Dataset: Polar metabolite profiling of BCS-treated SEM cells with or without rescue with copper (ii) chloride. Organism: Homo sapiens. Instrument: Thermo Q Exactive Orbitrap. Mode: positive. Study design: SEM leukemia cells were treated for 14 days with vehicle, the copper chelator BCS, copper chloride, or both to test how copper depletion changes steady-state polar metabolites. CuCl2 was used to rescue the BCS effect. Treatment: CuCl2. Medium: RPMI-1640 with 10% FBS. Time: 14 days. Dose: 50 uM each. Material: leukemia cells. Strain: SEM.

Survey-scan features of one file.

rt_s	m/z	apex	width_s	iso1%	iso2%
273	182.081	1.1e5	7	-	-
273	409.951	1.0e5	17	-	-
273	459.974	8.6e4	32	-	-
273	311.179	7.4e4	23	-	-
273	154.086	6.8e4	20	-	-
275	200.055	9.6e4	67	-	-
275	178.050	8.7e4	64	-	-
276	111.055	6.0e5	15	-	-
276	295.210	1.1e5	17	-	-
276	506.255	8.2e4	13	-	-
276	226.159	8.0e4	58	-	-
276	172.169	7.7e4	47	-	-
276	195.088	7.6e4	35	-	-
276	128.034	6.3e4	12	-	-
276	811.007	6.1e4	13	-	-
278	218.139	2.6e5	25	-	-
278	353.116	2.4e5	95	-	-
278	211.096	8.9e4	10	-	-
278	146.117	8.6e4	36	-	-
278	130.086	8.4e4	54	-	-
278	232.081	8.2e4	20	-	-
279	173.044	4.6e5	47	-	-
279	173.092	3.7e5	17	-	-
279	157.061	2.0e5	38	-	-
279	86.060	2.0e5	36	-	-
279	115.069	1.9e5	15	-	-
279	810.051	1.6e5	15	-	-
279	353.042	1.3e5	38	-	-
279	193.159	1.1e5	9	-	-
279	90.547	9.4e4	52	-	-
279	362.155	9.2e4	31	-	-
279	316.175	6.9e4	19	-	-
281	202.107	3.4e5	79	-	-
281	576.003	2.2e5	29	-	-
281	383.216	1.3e5	20	-	-
281	123.092	8.3e4	50	-	-
281	116.143	8.3e4	16	-	-
281	131.070	8.1e4	15	-	-
281	227.103	8.1e4	29	-	-
281	267.050	7.0e4	23	-	-
281	196.060	6.7e4	15	-	-
282	180.065	2.9e5	17	-	-
282	156.138	7.6e4	17	-	-
282	382.015	7.1e4	9	-	-
284	155.034	4.1e5	36	-	-
284	162.055	2.1e5	16	-	-
285	168.123	1.0e5	60	-	-
285	194.085	1.0e5	9	-	-
285	167.101	6.4e4	10	-	-
286	206.066	1.0e5	28	-	-
286	302.989	9.0e4	10	-	-
286	484.255	8.9e4	7	-	-
286	174.057	8.2e4	34	-	-
286	130.123	7.0e4	29	-	-
286	225.087	6.6e4	32	-	-
286	107.385	6.6e4	12	-	-
288	241.154	2.9e5	31	-	-
288	120.081	2.2e5	6	-	-
288	418.127	1.8e5	19	-	-
288	545.037	1.8e5	41	-	-
288	189.087	9.8e4	25	-	-
288	254.175	7.4e4	22	-	-
288	233.174	7.1e4	50	-	-
288	175.123	7.0e4	20	-	-
289	352.016	2.4e5	55	-	-
289	869.937	1.9e5	137	-	-
289	193.083	1.9e5	15	-	-
289	192.087	1.8e5	22	-	-
289	301.102	1.1e5	51	-	-
289	198.149	7.2e4	29	-	-
291	130.050	2.4e5	48	-	-
291	245.095	2.3e5	34	-	-
291	198.087	1.4e5	35	-	-
291	184.060	1.1e5	38	-	-
291	165.066	8.2e4	25	-	-
291	381.990	6.6e4	15	-	-
291	107.070	6.3e4	23	-	-
292	544.033	6.6e5	51	-	-
292	184.097	1.9e5	74	-	-
292	243.097	1.4e5	45	-	-
292	403.003	1.2e5	29	-	-
292	397.979	1.1e5	22	-	-
292	215.139	1.0e5	48	-	-
292	208.169	8.6e4	31	-	-
292	130.032	7.9e4	10	-	-
292	403.303	7.1e4	23	-	-
292	174.112	6.4e4	15	-	-
294	187.180	7.7e5	15	13	-
294	120.065	6.9e5	42	-	-
294	103.500	3.4e5	47	-	-
294	83.060	2.6e5	22	-	-
294	395.993	1.4e5	80	-	-
294	243.061	1.4e5	39	-	-
294	304.248	1.0e5	25	-	-
294	84.044	9.2e4	42	-	-
294	234.091	7.3e4	35	-	-
295	123.055	1.5e5	23	-	-
295	413.910	1.1e5	13	-	-
295	282.115	8.4e4	31	-	-
295	125.096	6.5e4	12	-	-
297	117.070	7.8e4	115	-	-
298	188.111	1.9e5	26	-	-
300	447.346	1.5e5	207	-	-
300	90.547	7.5e4	20	-	-
301	221.121	7.4e5	82	-	-
301	414.050	3.4e5	22	-	-
301	409.943	1.9e5	23	-	-
301	251.047	1.9e5	181	-	-
301	418.123	1.8e5	10	-	-
301	185.044	7.4e4	9	-	-
301	815.968	7.3e4	23	-	-
301	311.179	6.2e4	13	-	-
302	231.097	6.0e5	25	-	-
302	170.118	8.5e4	42	-	-
302	103.751	8.2e4	47	-	-
302	148.057	8.1e4	15	-	-
302	312.125	7.8e4	10	-	-
302	414.073	7.5e4	12	-	-
302	169.049	6.0e4	19	-	-
304	492.984	2.1e5	89	-	-
304	414.099	1.1e5	23	-	-
304	338.341	8.4e4	32	-	-
304	179.034	7.4e4	13	-	-
304	90.330	7.0e4	17	-	-
304	226.159	6.3e4	9	-	-
305	417.996	4.6e5	82	-	-
305	810.001	3.9e5	9	20	-
305	176.120	2.0e5	19	-	-
305	442.036	1.7e5	63	-	-
305	124.087	1.0e5	20	-	-
305	148.063	8.8e4	10	-	-
305	160.097	8.6e4	15	-	-
305	129.092	8.0e4	16	-	-
305	158.081	7.1e4	31	-	-
305	230.175	6.9e4	12	-	-
305	327.077	6.7e4	28	-	-
307	562.055	2.0e5	20	-	-
307	178.118	1.8e5	15	-	-
307	129.109	1.4e5	17	-	-
307	248.160	1.3e5	22	-	-
307	604.056	1.2e5	12	-	-
307	152.107	1.0e5	23	-	-
307	132.065	9.9e4	32	-	-
307	99.055	7.3e4	16	-	-
307	90.055	7.1e4	16	-	-
307	142.122	6.2e4	13	-	-
307	178.035	6.0e4	7	-	-
308	414.058	2.5e5	20	-	-
308	413.942	1.8e5	26	-	-
308	131.049	1.8e5	15	-	-
308	174.107	1.4e5	17	-	-
308	175.090	1.1e5	22	-	-
308	681.476	9.2e4	17	-	-
308	173.038	9.1e4	17	-	-
308	234.149	8.4e4	19	-	-
308	141.091	7.3e4	38	-	-
308	154.050	7.1e4	28	-	-
308	119.085	6.3e4	16	-	-
310	111.081	6.7e5	19	-	-
310	572.082	3.9e5	25	-	-
310	158.090	3.2e5	19	-	-
310	124.085	2.9e5	19	-	-
310	169.084	1.7e5	20	-	-
310	103.054	1.4e5	20	-	-
310	245.113	9.7e4	39	-	-
310	159.113	7.3e4	17	-	-
311	89.995	4.1e5	26	-	-
311	217.140	1.5e5	17	-	-
311	352.319	8.8e4	9	-	-
311	90.547	8.7e4	72	-	-
311	253.180	8.7e4	10	-	-
311	253.154	8.5e4	25	-	-
311	778.964	7.8e4	20	-	-
311	73.065	7.4e4	44	-	-
313	118.065	2.4e5	19	-	-
313	114.072	1.2e5	20	-	-
313	176.102	9.9e4	16	-	-
313	151.061	8.0e4	7	-	-
314	140.079	2.9e5	22	-	-
314	153.066	1.8e5	34	-	-
314	112.039	1.3e5	16	-	-
314	140.016	1.3e5	44	-	-
314	156.102	9.2e4	39	-	-
314	222.122	8.6e4	35	-	-
314	320.999	6.3e4	22	-	-
316	142.050	1.8e5	23	-	-
316	199.116	1.4e5	20	-	-
316	419.000	1.2e5	16	-	-
316	382.015	1.2e5	89	-	-
316	128.107	1.0e5	25	-	-
316	168.138	8.3e4	26	-	-
316	279.093	7.5e4	23	-	-
316	150.001	6.6e4	55	-	-
317	89.071	1.0e5	23	-	-
317	98.984	6.0e4	6	-	-
318	201.123	1.2e5	25	-	-
318	116.071	7.2e4	16	-	-
318	254.084	6.7e4	16	-	-
320	414.066	1.9e5	23	-	-
320	212.102	1.0e5	12	-	-
320	156.085	9.1e4	13	-	-
320	174.089	7.8e4	7	-	-
321	396.978	5.7e5	70	-	-
321	111.055	4.0e5	13	-	-
321	259.092	1.8e5	22	-	-
321	191.128	1.4e5	28	-	-
321	228.243	1.2e5	17	-	-
321	271.095	9.8e4	73	-	-
321	238.089	9.1e4	15	-	-
321	280.162	8.3e4	39	-	-
321	165.996	7.9e4	36	-	-
321	219.174	7.6e4	15	-	-
321	188.092	7.4e4	15	-	-
321	792.944	7.0e4	16	-	-
323	398.009	1.2e5	84	-	-
323	282.115	7.6e4	28	-	-
323	136.062	6.0e4	20	-	-
324	155.081	5.1e5	34	-	-
324	234.097	2.2e5	29	-	-
324	137.071	2.2e5	22	-	-
324	169.061	1.2e5	19	-	-
324	493.980	9.8e4	28	-	-
324	502.242	8.7e4	10	-	-
324	87.044	7.1e4	28	-	-
324	194.084	6.1e4	17	-	-
326	144.102	2.3e5	25	-	-
326	392.983	1.5e5	55	-	-
326	809.893	1.4e5	25	-	-
326	732.999	1.0e5	25	-	-
326	134.081	8.9e4	16	-	-
326	90.329	6.3e4	15	-	-
327	380.983	1.2e5	102	-	-
327	413.022	9.3e4	15	-	-
327	151.112	7.7e4	16	-	-
327	130.123	6.5e4	35	-	-
329	187.071	2.2e5	17	-	-
329	381.990	9.1e4	39	-	-
329	172.097	8.5e4	76	-	-
329	381.169	8.4e4	15	-	-
329	178.123	7.7e4	17	-	-
330	414.050	3.0e5	12	-	-
330	395.992	1.6e5	9	-	-
332	83.060	2.4e5	36	-	-
332	192.138	8.1e4	22	-	-
332	311.179	7.9e4	23	-	-
332	217.107	6.6e4	28	-	-
333	163.071	3.9e5	16	-	-
333	159.076	2.7e5	15	-	-
333	234.144	1.9e5	12	-	-
333	107.070	6.8e4	13	-	-
333	154.044	6.6e4	15	-	-
334	535.091	5.6e5	19	17	-
334	90.108	4.6e5	77	-	-
334	140.107	1.3e5	16	-	-
334	414.228	1.2e5	54	-	-
334	352.320	1.1e5	76	-	-
334	103.751	9.9e4	35	-	-
334	193.133	9.5e4	17	-	-
334	581.008	8.9e4	12	-	-
334	215.102	8.3e4	20	-	-
334	90.329	8.1e4	12	-	-
334	211.096	7.7e4	19	-	-
334	164.055	6.0e4	13	-	-
336	528.074	6.8e5	19	28	-
336	380.962	3.5e5	87	22	-
336	459.974	1.6e5	35	-	-
336	91.107	1.0e5	16	-	-
336	134.106	9.6e4	15	-	-
336	145.061	9.5e4	17	-	-
336	139.124	8.2e4	13	-	-
336	403.118	7.6e4	15	-	-
336	76.075	6.8e4	13	-	-
336	202.493	6.3e4	57	-	-
337	173.128	7.7e4	16	-	-
337	91.054	7.4e4	132	-	-
337	169.122	6.7e4	13	-	-
339	418.008	5.3e5	73	-	-
339	414.057	3.0e5	32	-	-
339	212.090	9.3e4	23	-	-
339	304.247	8.0e4	32	-	-
340	132.097	8.9e4	16	-	-
340	413.022	8.7e4	7	-	-
342	814.970	2.2e5	66	-	-
342	410.993	7.5e4	51	-	-
342	127.050	6.3e4	26	-	-
343	810.034	2.9e5	58	-	-
343	350.985	2.5e5	16	-	-
343	418.124	2.3e5	34	-	-
343	90.218	1.5e5	70	-	-
345	414.050	4.1e5	17	-	-
345	362.972	1.5e5	66	-	-
345	778.964	8.6e4	20	-	-
346	414.984	2.5e5	17	-	-
346	870.939	8.9e4	19	-	-
346	122.006	7.7e4	61	-	-
346	320.999	7.5e4	36	-	-
348	379.971	6.3e5	70	-	-
348	103.500	4.0e5	36	-	-
348	428.020	2.0e5	47	-	-
348	415.971	2.0e5	77	-	-
348	413.780	1.5e5	10	-	-
348	397.980	1.5e5	50	-	-
348	90.219	1.3e5	51	-	-
349	414.978	3.0e5	41	-	-
349	409.948	1.9e5	6	-	-
349	90.217	1.0e5	114	-	-
349	159.121	6.7e4	7	-	-
352	116.143	9.1e4	66	-	-
352	217.107	6.0e4	10	-	-
353	215.066	8.0e5	15	-	-
353	185.044	2.5e5	38	-	-
353	178.050	2.2e5	12	-	-
353	168.065	1.7e5	10	-	-
353	199.071	1.7e5	16	-	-
353	433.015	1.6e5	6	-	-
353	285.071	1.5e5	10	-	-
353	378.101	1.1e5	10	-	-
353	106.086	9.7e4	22	-	-
353	244.053	9.6e4	59	-	-
355	199.983	4.2e5	9	-	-
355	213.087	3.2e5	10	-	-
355	118.089	3.2e5	15	-	-
355	403.003	2.5e5	9	-	-
355	199.108	2.0e5	10	-	-
355	271.038	1.9e5	12	-	-
355	309.126	1.6e5	7	-	-
355	287.087	1.5e5	13	-	-
355	127.050	1.4e5	12	-	-
355	230.066	1.2e5	12	-	-
355	245.077	1.0e5	12	-	-
355	226.071	1.0e5	6	-	-
355	198.112	8.6e4	65	-	-
355	274.092	8.4e4	9	-	-
355	177.055	8.1e4	22	-	-
355	165.996	8.0e4	13	-	-
355	157.043	8.0e4	31	-	-
355	136.076	7.2e4	66	-	-
355	697.015	6.6e4	12	-	-
356	491.982	6.9e5	143	-	-
356	631.799	2.3e5	9	-	-
356	454.053	2.2e5	10	-	-
356	153.042	2.1e5	20	-	-
356	227.055	1.9e5	15	-	-
356	353.005	1.7e5	28	-	-
356	672.827	1.6e5	7	-	-
356	209.092	1.6e5	15	-	-
356	182.190	1.4e5	34	-	-
356	569.171	1.3e5	150	-	-
356	245.065	1.3e5	35	-	-
356	200.055	1.3e5	12	-	-
356	302.989	9.4e4	45	-	-
356	239.128	9.2e4	74	-	-
356	140.034	7.1e4	34	-	-
356	123.092	7.0e4	16	-	-
356	283.092	6.2e4	10	-	-
358	352.017	4.7e5	31	-	-
358	280.102	3.0e5	13	-	-
358	348.993	2.4e5	13	-	-
358	217.082	2.3e5	22	-	-
358	382.999	2.1e5	67	-	-
358	346.978	1.7e5	18	-	-
358	174.076	1.7e5	26	-	-
358	157.049	1.3e5	31	-	-
358	150.001	1.1e5	26	-	-
358	80.049	1.1e5	59	-	-
358	381.990	9.8e4	12	-	-
358	398.009	8.1e4	19	-	-
358	169.019	7.4e4	10	-	-
358	403.117	7.3e4	22	-	-
359	336.023	7.2e5	32	-	-
359	204.087	5.3e5	43	-	-
359	350.002	2.0e5	67	-	-
359	502.243	1.8e5	46	-	-
359	401.986	1.1e5	54	-	-
359	137.023	1.0e5	19	-	-
359	200.165	9.9e4	60	-	-
359	151.039	9.5e4	10	-	-
361	176.139	7.5e5	13	10	-
361	335.015	6.5e5	41	-	-
361	119.084	2.0e5	16	-	-
361	132.106	2.0e5	18	-	-
361	377.165	1.9e5	57	-	-
361	461.206	1.0e5	51	-	-
361	186.124	1.0e5	74	-	-
361	311.179	9.8e4	31	-	-
361	227.139	8.8e4	43	-	-
361	73.065	8.7e4	75	-	-
361	326.105	8.5e4	35	-	-
361	169.049	8.4e4	15	-	-
362	173.044	3.8e5	29	-	-
362	155.034	3.7e5	46	-	-
362	283.038	2.7e5	34	-	-
362	139.113	2.5e5	13	-	-
362	223.060	2.1e5	10	-	-
362	139.125	2.1e5	7	-	-
362	212.091	2.0e5	9	-	-
362	127.073	1.6e5	15	-	-
362	139.112	1.5e5	15	-	-
362	664.454	1.3e5	53	-	-
362	187.060	1.2e5	32	-	-
